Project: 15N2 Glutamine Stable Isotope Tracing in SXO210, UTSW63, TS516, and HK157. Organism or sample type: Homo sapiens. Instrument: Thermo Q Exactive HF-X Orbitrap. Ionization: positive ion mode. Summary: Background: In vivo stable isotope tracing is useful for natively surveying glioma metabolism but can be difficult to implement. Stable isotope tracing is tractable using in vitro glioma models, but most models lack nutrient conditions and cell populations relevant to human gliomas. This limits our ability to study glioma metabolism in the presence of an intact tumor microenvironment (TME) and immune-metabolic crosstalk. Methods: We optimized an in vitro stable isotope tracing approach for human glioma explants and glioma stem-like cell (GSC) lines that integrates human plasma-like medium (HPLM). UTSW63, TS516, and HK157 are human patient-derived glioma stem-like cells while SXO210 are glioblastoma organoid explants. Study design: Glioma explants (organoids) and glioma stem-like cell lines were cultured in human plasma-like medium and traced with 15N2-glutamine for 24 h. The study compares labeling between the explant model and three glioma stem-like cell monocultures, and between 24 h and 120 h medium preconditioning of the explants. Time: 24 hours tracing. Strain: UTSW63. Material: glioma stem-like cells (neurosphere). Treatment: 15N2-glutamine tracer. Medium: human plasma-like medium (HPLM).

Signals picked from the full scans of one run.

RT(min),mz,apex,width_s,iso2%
6.10,334.037,2.4e4,9,-
6.12,101.107,9.7e4,16,-
6.12,287.016,3.7e4,9,-
6.14,249.060,3.6e5,9,-
6.14,159.091,9.2e4,9,-
6.14,132.080,5.2e4,12,-
6.14,234.917,4.7e4,34,-
6.14,170.059,4.1e4,8,-
6.14,302.989,2.7e4,8,-
6.16,265.034,2.4e5,11,-
6.16,118.122,2.4e5,40,-
6.16,146.060,1.8e5,9,-
6.16,118.065,1.4e5,9,-
6.16,120.101,8.6e4,8,-
6.16,281.007,6.3e4,8,-
6.16,309.068,4.5e4,11,-
6.16,331.063,3.3e4,8,-
6.16,161.164,2.8e4,33,-
6.18,144.080,1.0e5,11,-
6.18,158.018,4.8e4,8,-
6.18,200.175,3.6e4,11,-
6.18,287.086,2.8e4,9,-
6.18,232.048,2.4e4,5,-
6.20,135.002,3.2e5,6,-
6.20,195.011,8.5e4,7,-
6.20,104.053,8.1e4,8,-
6.20,277.013,7.7e4,7,-
6.20,194.022,7.0e4,8,-
6.20,216.992,5.2e4,7,-
6.20,236.037,5.2e4,8,-
6.20,172.958,3.8e4,8,-
6.20,307.023,3.7e4,5,-
6.20,173.992,3.6e4,7,-
6.20,292.987,3.5e4,8,-
6.20,292.991,3.0e4,8,-
6.20,370.998,3.0e4,9,-
6.20,347.037,2.8e4,12,-
6.20,98.919,2.8e4,22,-
6.20,166.950,2.4e4,6,-
6.22,133.031,2.9e5,8,-
6.22,194.117,2.7e5,54,-
6.22,150.976,6.8e4,8,-
6.22,232.967,3.4e4,7,-
6.22,156.984,2.8e4,6,-
6.22,217.005,2.7e4,7,-
6.22,151.055,2.4e4,7,-
6.22,296.933,2.4e4,7,-
6.23,223.128,4.1e4,9,-
6.23,209.995,3.6e4,8,-
6.23,165.054,3.1e4,36,-
6.23,374.990,2.4e4,8,-
6.25,78.955,4.5e5,15,-
6.29,200.893,9.9e4,19,-
6.29,154.004,9.1e4,40,-
6.29,156.113,8.1e4,63,-
6.29,272.125,7.2e4,9,-
6.29,224.822,5.0e4,15,-
6.29,266.922,4.0e4,16,-
6.29,264.974,3.9e4,30,-
6.29,316.079,3.9e4,23,-
6.29,242.961,2.7e4,15,-
6.29,117.066,2.7e4,27,-
6.29,286.995,2.7e4,18,-
6.31,222.004,1.4e5,36,-
6.31,266.865,1.1e5,25,-
6.31,250.891,1.1e5,18,-
6.31,146.925,8.2e4,26,-
6.31,178.873,4.7e4,12,-
6.31,179.048,4.2e4,9,-
6.31,332.894,2.6e4,21,-
6.31,112.099,2.4e4,6,-
6.33,247.003,2.9e5,13,13
6.33,94.929,2.9e5,65,-
6.33,176.875,1.3e5,27,-
6.33,162.899,1.3e5,30,-
6.33,184.919,1.2e5,22,-
6.33,142.034,1.2e5,13,-
6.33,329.005,1.0e5,15,-
6.33,368.941,3.9e4,15,-
6.33,282.896,3.6e4,9,-
6.33,218.174,3.4e4,9,-
6.33,356.854,3.4e4,9,-
6.33,165.090,3.3e4,34,-
6.33,364.841,2.8e4,9,-
6.33,426.982,2.7e4,8,-
6.33,168.051,2.4e4,25,-
6.35,353.115,3.4e5,9,-
6.35,262.976,1.5e5,15,-
6.35,278.954,7.0e4,13,-
6.35,202.969,6.2e4,28,-
6.35,306.857,5.2e4,19,-
6.35,282.838,5.0e4,25,-
6.35,360.953,5.0e4,8,-
6.35,290.883,4.9e4,15,-
6.35,348.867,3.7e4,12,-
6.35,388.802,3.7e4,13,-
6.35,318.946,3.5e4,22,-
6.35,274.909,3.3e4,14,-
6.35,118.068,3.2e4,15,-
6.35,160.044,3.0e4,21,-
